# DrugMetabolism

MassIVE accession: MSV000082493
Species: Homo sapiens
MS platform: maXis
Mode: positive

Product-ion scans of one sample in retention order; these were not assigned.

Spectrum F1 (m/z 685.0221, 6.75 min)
214.1553=10000
173.1549=8726
115.1124=6167
81.0299=3094
243.1769=2937
174.1560=2602
272.1961=2557
231.1950=2400
175.1313=2063
185.1345=1951
371.2329=1435
429.2716=1413
117.0893=1390
296.8855=1256
430.2973=1189
683.4514=1189
258.8239=1121
301.7227=1121

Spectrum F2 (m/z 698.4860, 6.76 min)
698.4868=10000
696.0163=307
115.1120=151
696.5066=134
214.1550=99
272.1948=94
173.1546=85
117.0906=83
185.1330=73
243.1752=70
174.1563=68
330.2471=53
289.2396=51

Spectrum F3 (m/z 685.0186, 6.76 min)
173.1553=10000
81.0308=9013
214.1532=8169
115.1120=7154
117.0910=5434
272.2010=4224
243.1761=3999
233.1765=3885
185.1351=3774
231.1959=3352
487.3252=2534
174.1548=1859
646.4412=1436
387.2656=1408
677.4935=1408
330.2445=1380
428.3137=1380
255.1600=1211

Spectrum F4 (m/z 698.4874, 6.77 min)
698.4863=10000
115.1108=191
173.1542=184
696.5065=172
696.0135=136
231.1934=120
272.1965=92
214.1581=87
185.1341=79
243.1745=59
81.0305=56

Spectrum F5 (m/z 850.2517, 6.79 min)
371.1037=10000
355.0649=6992
372.1026=5869
285.0075=3699
429.0877=3669
357.0676=3237
341.0165=2976
281.0493=2891
299.0588=2861
266.9964=2341
360.0322=2283
356.0689=2225
295.1095=1936
283.0469=1849
286.0083=1792
297.0789=1705
223.0642=1589
376.0950=1589

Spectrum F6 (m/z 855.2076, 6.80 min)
855.2085=10000
355.0702=2417
373.0974=1220
447.1206=1078
372.1033=1019
446.1253=1007
445.1193=983
430.0914=959
359.0228=865
300.0655=817
357.0656=794
360.0258=770
371.1081=735
285.0083=723
429.0909=723
852.1642=663
481.7964=640
755.8414=569

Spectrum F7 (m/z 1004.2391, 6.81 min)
1004.2420=10000
355.0750=2788
1001.2897=2061
360.0251=1909
373.0820=1818
206.1728=1637
336.1198=1273
297.0871=1243
356.0793=1182
265.9800=1152
371.0913=1121
441.0814=1121
293.0413=1061
431.1108=1061
217.0434=1030
420.9634=1030
445.1069=1030
361.0353=1000

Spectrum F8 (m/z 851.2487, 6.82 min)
371.0988=10000
355.0698=4177
445.1196=3840
282.0616=3713
372.1018=3672
446.1194=3418
285.0081=3333
216.9215=3164
357.0631=3164
343.0169=2700
297.0858=2448
356.0750=2405
208.8930=2025
281.0481=1941
168.0605=1857
225.0655=1772
302.0410=1730
300.8652=1688

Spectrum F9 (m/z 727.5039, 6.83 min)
727.5071=10000
685.4434=8560
686.4420=7651
82.9447=2703
699.4909=1895
243.1764=1754
435.1241=1649
642.9500=1614
389.3307=1544
522.7426=1438
380.7311=1404
565.4294=1404
168.9976=1333
371.0206=1333
688.4395=1333
629.8774=1299
698.4988=1299
587.5369=1263

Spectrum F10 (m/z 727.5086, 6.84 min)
727.5125=10000
685.4380=2847
686.4342=1168
173.1579=714
641.8728=657
687.4398=623
698.9915=578
725.0720=555
461.8600=544
395.9796=533
510.9958=522
687.0039=522
148.9768=488
571.1501=488
699.0378=488
684.9853=465
326.8517=453
293.9650=431

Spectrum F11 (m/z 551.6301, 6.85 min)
551.6302=10000
298.3450=1832
208.8953=1701
101.0751=1335
381.8160=1151
278.0800=1099
515.4877=1099
256.8251=1021
165.9138=994
188.0114=994
82.9460=811
140.9062=811
368.7956=811
371.0406=811
381.2968=785
431.0017=785
494.3177=759
549.4228=759

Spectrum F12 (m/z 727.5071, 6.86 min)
727.5085=10000
685.4353=2251
725.0465=944
686.4255=666
115.1094=548
243.1754=489
698.9901=472
684.9346=455
497.4073=405
343.1848=388
661.7770=346
216.9172=337
270.9671=337
200.8577=329
293.2026=320
383.0110=320
81.0310=312
115.0931=303

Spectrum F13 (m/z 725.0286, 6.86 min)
685.4320=10000
686.4490=4104
290.2394=1921
510.4377=1921
299.1435=1877
469.3347=1791
683.7125=1747
359.8882=1703
602.8069=1703
152.0561=1659
142.9425=1528
180.0708=1528
523.0820=1528
651.2045=1484
685.3265=1442
243.1802=1398
280.8107=1398
402.7585=1398

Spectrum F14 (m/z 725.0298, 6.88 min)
686.4348=10000
685.4384=7051
725.0355=5474
115.1148=3684
233.1772=2947
421.1348=2473
252.8566=2421
561.3482=2316
699.0025=2316
347.7889=2211
272.2030=2106
347.2870=2106
269.7136=2053
691.7075=2053
524.9609=2000
557.9795=2000
371.9771=1947
551.5287=1947

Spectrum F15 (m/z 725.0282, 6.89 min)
685.4384=10000
173.1521=2795
725.0215=2751
284.8174=2402
398.7917=2402
686.4504=2358
243.1801=2140
652.9963=1921
469.1051=1833
699.2584=1833
117.0931=1791
186.1258=1703
364.7751=1703
343.7291=1659
206.8945=1616
212.9442=1572
255.1602=1572
372.8893=1572

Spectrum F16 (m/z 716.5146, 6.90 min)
214.1576=10000
173.1546=6001
81.0310=5186
243.1744=3899
272.1965=3662
185.1336=3052
712.9785=2781
115.1111=2678
231.1977=2305
174.1658=2169
313.1992=2034
233.1733=1831
389.2527=1694
175.1294=1661
714.0257=1559
247.8524=1526
619.4390=1390
301.2225=1356

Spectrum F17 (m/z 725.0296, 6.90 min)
685.4323=10000
214.1597=6689
81.0310=6426
686.4440=6226
173.1509=4504
725.0377=3774
184.0726=3047
117.0883=2915
231.1907=2847
426.2229=2781
687.4316=2781
439.2168=2715
430.2934=2649
716.5245=2649
556.8612=2583
619.4307=2517
722.5533=2517
173.1169=2450

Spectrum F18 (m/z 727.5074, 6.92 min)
727.5078=10000
685.4373=346
725.5291=288
173.1512=186
115.1133=150
117.0917=117
243.1756=104
686.4317=99
272.9701=91
214.1575=83
231.1954=69
725.0453=69
649.0620=65
687.4405=64
720.1123=64
232.9850=59
198.8645=57
185.1346=56

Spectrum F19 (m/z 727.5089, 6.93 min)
727.5077=10000
685.4312=250
173.1480=156
725.0284=150
115.1124=137
686.4422=109
243.1741=83
725.5345=80
301.2233=62
372.7323=59
117.0924=57
717.0106=57
725.9983=57
81.0325=51
101.0950=51

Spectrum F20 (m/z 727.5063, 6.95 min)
727.5065=10000
685.4340=216
725.0293=198
725.5410=149
115.1115=148
686.4482=138
272.1989=77
716.5242=57
503.3665=52

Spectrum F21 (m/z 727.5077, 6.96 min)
727.5076=10000
725.0264=326
173.1544=203
685.4435=194
214.1571=121
115.1113=96
686.4318=89
272.1902=82
725.5247=79
243.1743=69
266.8438=67
117.0900=66
174.1608=62
215.1623=52

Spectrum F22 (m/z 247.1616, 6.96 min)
124.0851=10000
247.1639=2456
125.0907=863
189.1111=775
83.0600=752
80.9406=730
217.8769=641
118.9733=620
206.1391=509
126.8606=376
207.1438=376

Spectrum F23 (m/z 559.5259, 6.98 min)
559.5207=10000
557.4980=1650
557.4376=1619
320.8973=1554
383.2097=1554
329.1535=1327
491.0102=1262
220.8504=1198
326.8696=1133
264.8360=1100
206.8869=1068
224.0980=1068
441.0860=1068
158.9608=1036
251.1608=1036
317.0618=1036
223.9689=1003
265.0229=1003

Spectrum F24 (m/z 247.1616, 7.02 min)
124.0860=10000
80.9472=1871
125.0881=727
148.0905=715
82.9434=477
232.8576=453
129.9620=417
189.1128=417
118.9714=393
206.1450=310
194.8662=250
223.0047=215

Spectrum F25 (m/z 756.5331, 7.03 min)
756.5265=10000
727.5061=2054
712.3660=1722
728.5057=1481
102.0931=1420
598.9229=1268
754.9406=1238
387.2149=1208
728.0142=1208
201.1233=1088
190.9041=1057
290.9389=1057
589.6469=1057
420.8784=1027
115.1102=997
419.1273=997
662.7565=997
165.9241=967

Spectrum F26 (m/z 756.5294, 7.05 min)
756.5256=10000
754.5497=982
208.8895=805
192.9122=789
420.8913=773
727.4932=724
699.4332=709
676.6021=692
433.7934=676
532.0717=676
242.8469=660
414.9704=660
173.1516=644
430.9143=644
439.7773=644
175.9513=628
81.0286=596
555.8837=580

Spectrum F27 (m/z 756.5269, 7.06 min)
756.5316=10000
173.1548=594
196.8649=530
726.9648=512
216.9232=466
637.3833=457
347.2831=430
727.5102=393
418.0333=384
288.8334=375
214.1546=366
350.9219=366
401.1206=356
577.4158=338
253.9834=329
516.7792=329
192.9023=320
294.2164=320

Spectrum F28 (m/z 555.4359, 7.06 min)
555.4365=10000
552.6301=2620
223.8836=1759
313.1684=1517
553.4577=1448
311.9951=1414
553.5379=1414
322.1923=1345
301.8125=1241
253.1058=1207
281.8432=1207
190.9086=1172
271.2655=1172
512.7945=1172
216.9250=1104
313.1291=1104
254.8162=966
429.7983=966

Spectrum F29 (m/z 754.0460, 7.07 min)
243.1754=10000
711.3833=6421
540.8171=6294
115.1142=5801
360.9987=5679
299.1276=5063
475.0323=5063
551.3923=4692
149.9509=4568
635.5089=4568
709.3752=4443
324.0638=4321
457.1042=4321
371.7810=4197
444.6874=4197
545.3351=4197
425.1856=4075
442.9947=4075

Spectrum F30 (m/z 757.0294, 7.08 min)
757.0293=10000
755.5256=1161
755.0573=427
754.5581=421
233.2048=374
187.8985=367
243.1933=314
727.5067=314
593.0357=267
342.7658=260
422.8115=260
527.2908=247
348.8202=240
626.6790=240
118.0905=234
530.0654=234
544.6213=234
644.0251=234

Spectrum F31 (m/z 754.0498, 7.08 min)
658.2159=10000
423.8403=8247
81.0300=7896
737.5280=7720
416.7781=7544
525.3900=7544
256.2591=7368
355.0656=7192
357.0837=7192
754.0566=7192
722.9738=7017
80.9456=6665
710.9667=6665
709.3735=6489
299.9260=6313
255.9419=6143
318.1617=6143
579.4017=5967

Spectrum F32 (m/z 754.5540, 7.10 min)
115.1098=10000
190.8981=8313
157.1245=8075
751.4922=6625
711.3986=6506
697.1907=5903
737.4715=5784
231.1907=5663
272.1940=5300
687.4438=5059
318.9874=4819
749.1939=4819
430.7977=4700
748.5276=4578
125.0687=4459
281.8490=4459
298.0381=4459
215.0602=4337

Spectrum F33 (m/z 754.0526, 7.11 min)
359.2681=10000
712.3873=10000
214.1496=9453
606.7919=8184
173.1595=7998
479.2423=7271
399.9907=7090
470.7410=7090
140.9008=6909
735.4766=6729
301.7149=6548
420.7131=6548
327.7857=6362
331.2008=6362
359.7739=6362
682.9102=6362
710.3839=6001
729.9912=6001

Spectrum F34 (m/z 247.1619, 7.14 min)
124.0863=10000
189.1160=1372
232.8698=1256
125.0888=1141
129.9380=793
80.9468=710
148.0913=612
83.0612=579
205.1435=579
166.1136=512
200.9891=496
206.1342=496
131.9387=479
186.9710=364

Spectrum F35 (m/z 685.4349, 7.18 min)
685.4349=10000
569.3837=2595
299.0610=2214
359.0342=2007
433.0925=1765
222.0844=1696
429.0772=1661
239.0517=1454
350.9541=1454
313.9451=1315
683.4164=1315
285.0015=1281
417.0322=1281
556.9999=1281
209.0072=1246
307.1100=1211
489.1722=1211
682.4072=1211

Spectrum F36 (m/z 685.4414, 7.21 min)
685.4383=10000
569.4037=1176
344.0685=1021
498.9496=963
415.1462=944
225.0436=925
429.0830=867
280.8348=809
215.8923=751
268.9642=751
682.9433=751
184.8948=732
349.9286=732
467.7496=732
572.3911=732
641.1211=732
498.1413=713
642.0117=693

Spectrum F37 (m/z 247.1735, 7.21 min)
124.0872=10000
125.0888=1698
148.0837=1157
166.1143=648
156.9587=602
82.9446=555
165.1167=494
210.9703=447
80.9465=324
117.9590=309

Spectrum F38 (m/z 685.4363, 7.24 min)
685.4366=10000
429.0864=1385
683.4489=684
330.7945=651
341.0106=634
630.9703=634
129.9459=601
486.8121=584
543.8931=568
249.9040=551
243.9428=534
299.2218=518
383.1415=518
392.8004=518
284.9083=501
175.0291=484
286.8378=484
372.1643=484

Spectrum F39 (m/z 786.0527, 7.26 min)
783.0398=10000
547.8348=6284
786.0507=6284
80.9499=3714
258.8188=3618
369.8977=3523
344.0400=3429
545.9169=3333
784.5197=3333
256.8289=3238
268.8323=3238
676.8868=3238
359.9819=3142
585.3722=3142
276.8093=3048
298.0201=3048
566.0615=3048
115.9620=2953

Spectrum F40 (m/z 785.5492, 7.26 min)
785.5519=10000
782.1876=1158
783.1923=1095
559.5230=1031
628.7618=1031
529.9196=969
571.3925=884
80.9458=863
283.0862=842
316.8541=842
523.8475=842
737.7478=842
666.9299=800
740.4874=800
756.5312=800
142.9373=758
158.9640=737
508.0043=716

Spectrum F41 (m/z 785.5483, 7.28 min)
785.5453=10000
243.9494=1262
323.9386=1120
782.1891=998
435.1004=896
463.9166=855
263.9654=815
90.9827=794
206.8903=774
259.0057=774
669.2798=713
218.8706=693
783.5710=693
123.0895=672
235.1598=672
218.9155=652
392.7727=652
463.6950=652

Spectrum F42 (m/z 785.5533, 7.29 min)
785.5457=10000
206.8929=662
781.2011=524
451.0249=385
285.0953=375
778.9665=375
315.9103=366
783.1876=366
360.7697=356
101.0976=346
300.0654=346
305.2379=346
307.1592=346
125.0950=336
498.8820=336
626.1431=336
223.8858=326
284.8926=326

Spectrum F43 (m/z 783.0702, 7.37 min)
783.0787=10000
374.9397=3567
327.7743=3440
216.9220=3120
445.2745=2676
252.8770=2357
377.1564=2357
180.8931=2292
102.0968=2229
260.9434=2166
272.7021=2166
428.3098=2166
692.9152=2166
175.1299=2039
273.1630=2039
321.8747=2039
148.9317=1975
206.8967=1975

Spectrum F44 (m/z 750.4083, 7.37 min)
709.3816=10000
711.3863=4219
710.3821=4011
693.3458=2478
694.3566=1799
695.3547=1741
409.7883=1622
712.3792=1622
370.9913=1416
354.9052=1327
298.8711=1180
299.0126=1180
713.3926=1151
90.9712=1121
218.9206=1121
297.0905=1091
262.8362=1033
464.2509=1033

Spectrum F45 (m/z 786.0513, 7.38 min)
786.0497=10000
783.5812=877
783.0823=514
524.3436=289
243.9423=268
272.2011=257
782.1938=247
622.7787=236
646.7830=231
453.7679=226
273.6994=220
302.2119=215
311.9278=199
570.9529=194
410.8592=189
340.8687=184
358.7700=184
107.9675=178

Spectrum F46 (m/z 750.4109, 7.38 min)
709.3841=10000
710.3881=7012
711.3737=4226
695.3467=1969
693.3470=1261
216.9263=1151
434.1488=974
489.1703=885
184.8907=863
299.2678=863
487.1928=863
502.6786=863
557.7551=797
82.9440=775
408.1889=752
412.0846=752
413.8030=730
418.8367=730

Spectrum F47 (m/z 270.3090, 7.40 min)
199.0707=10000
195.0305=9504
184.2090=7253
250.9696=7253
82.9447=5000
184.8885=5000

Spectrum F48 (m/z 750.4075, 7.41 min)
709.3763=10000
711.3888=9116
710.3878=6113
712.3927=3572
693.3461=3201
226.9468=2942
695.3425=2200
694.3494=1571
441.3136=1400
487.1550=1285
362.9277=1257
420.8781=1257
711.2336=1257
464.6956=1229
598.2610=1143
680.9734=1115
424.6949=1086
226.8785=1028

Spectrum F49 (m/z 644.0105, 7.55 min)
644.0179=10000
260.9008=1500
603.5149=1306
260.9306=1166
567.1828=1139
235.7986=1000
344.8886=944
489.8558=917
232.9290=889
571.8633=889
623.8271=889
84.0815=833
415.7958=833
595.8033=806
194.9416=778
282.8474=778
332.3954=722
530.7434=722

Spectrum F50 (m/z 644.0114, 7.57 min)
644.0106=10000
382.8519=1366
160.8923=1221
589.5912=1192
450.2235=959
235.8232=930
284.9010=930
266.8763=901
378.8655=727
467.2656=727
323.0767=698
612.5501=698
258.8823=640
514.2605=640
530.7319=610
601.7662=610
564.6636=581
318.8753=552
